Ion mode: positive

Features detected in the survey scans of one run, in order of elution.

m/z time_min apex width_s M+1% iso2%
650.177 4.09 2.2e4 1 - -
652.982 4.09 1.9e4 2 - -
649.775 4.09 1.8e4 1 - -
818.235 4.09 1.8e4 1 - -
551.007 4.09 6.0e4 2 66 -
547.335 4.09 5.9e4 3 105 -
546.846 4.09 5.5e4 2 - -
661.013 4.09 5.1e4 2 - -
817.739 4.09 4.5e4 2 - -
666.212 4.09 3.9e4 2 - -
642.190 4.09 3.8e4 2 - -
645.798 4.09 3.6e4 2 - -
551.998 4.09 3.4e4 2 - -
651.195 4.09 3.3e4 3 - -
548.339 4.09 3.3e4 2 69 -
662.005 4.09 3.2e4 1 - -
817.486 4.09 3.2e4 2 92 -
551.671 4.09 3.2e4 1 - -
541.001 4.09 3.0e4 2 - -
820.486 4.09 2.8e4 2 - -
545.668 4.09 2.7e4 2 - -
658.783 4.09 2.6e4 2 - -
658.583 4.09 2.5e4 1 - -
658.982 4.09 2.2e4 1 - -
661.616 4.10 5.8e4 2 - -
558.845 4.10 4.7e4 2 96 -
675.016 4.10 4.6e4 2 - -
662.205 4.10 4.2e4 2 - -
828.745 4.10 4.1e4 2 - -
662.406 4.10 4.0e4 2 - -
650.997 4.10 3.8e4 2 - -
645.597 4.10 3.8e4 2 - -
553.846 4.10 3.8e4 2 95 -
560.674 4.10 3.7e4 2 - -
671.011 4.10 3.6e4 2 - -
660.002 4.10 3.5e4 2 - -
828.997 4.10 3.3e4 2 - -
654.604 4.10 3.2e4 2 - -
568.011 4.10 3.1e4 2 - -
810.999 4.10 2.9e4 2 88 -
667.591 4.10 2.6e4 1 - -
667.387 4.10 2.4e4 2 - -
669.588 4.10 2.2e4 2 - -
678.198 4.10 2.1e4 2 - -
831.738 4.10 1.8e4 1 - -
562.013 4.10 6.3e4 2 81 -
555.677 4.10 5.4e4 3 - -
670.419 4.10 5.0e4 3 - -
669.816 4.10 4.5e4 2 - -
671.209 4.10 3.6e4 2 - -
839.749 4.10 3.4e4 2 - -
562.516 4.10 3.4e4 2 112 -
663.407 4.10 3.4e4 1 - -
582.855 4.10 3.3e4 2 - -
659.802 4.10 3.2e4 2 - -
670.810 4.10 3.2e4 1 - -
839.500 4.10 2.3e4 1 118 -
842.496 4.10 1.9e4 1 - -
849.271 4.11 6.3e4 2 141 -
569.030 4.11 6.1e4 2 - -
573.518 4.11 5.3e4 2 73 -
679.226 4.11 5.2e4 2 - -
566.673 4.11 4.7e4 2 - -
683.824 4.11 4.4e4 2 - -
675.813 4.11 4.4e4 2 - -
678.621 4.11 3.6e4 2 - -
680.016 4.11 3.5e4 2 - -
668.809 4.11 3.1e4 2 - -
569.851 4.11 3.1e4 2 103 -
663.207 4.11 3.0e4 2 - -
672.211 4.11 2.7e4 1 - -
668.607 4.11 2.7e4 1 - -
850.509 4.11 2.4e4 1 99 -
687.202 4.11 2.1e4 1 - -
572.034 4.12 6.2e4 2 - -
569.351 4.12 5.2e4 3 164 -
582.688 4.12 4.7e4 3 - -
688.028 4.12 4.7e4 2 - -
574.181 4.12 4.7e4 2 - -
687.427 4.12 4.6e4 2 - -
575.184 4.12 4.6e4 2 62 -
575.862 4.12 4.4e4 2 - -
679.421 4.12 4.1e4 3 - -
560.345 4.12 4.0e4 3 - -
568.532 4.12 3.9e4 2 - -
567.683 4.12 3.9e4 2 86 -
688.424 4.12 3.8e4 1 - -
692.629 4.12 3.8e4 2 - -
688.620 4.12 3.6e4 1 - -
570.351 4.12 3.5e4 2 108 -
672.013 4.12 3.3e4 2 - -
681.015 4.12 3.1e4 1 - -
676.398 4.12 2.9e4 2 - -
685.202 4.12 2.9e4 1 - -
695.420 4.12 2.9e4 2 - -
677.412 4.12 2.8e4 1 - -
685.400 4.12 2.8e4 1 - -
861.761 4.12 2.5e4 2 - -
855.524 4.12 2.4e4 3 - -
243.152 4.12 2.3e4 2 - -
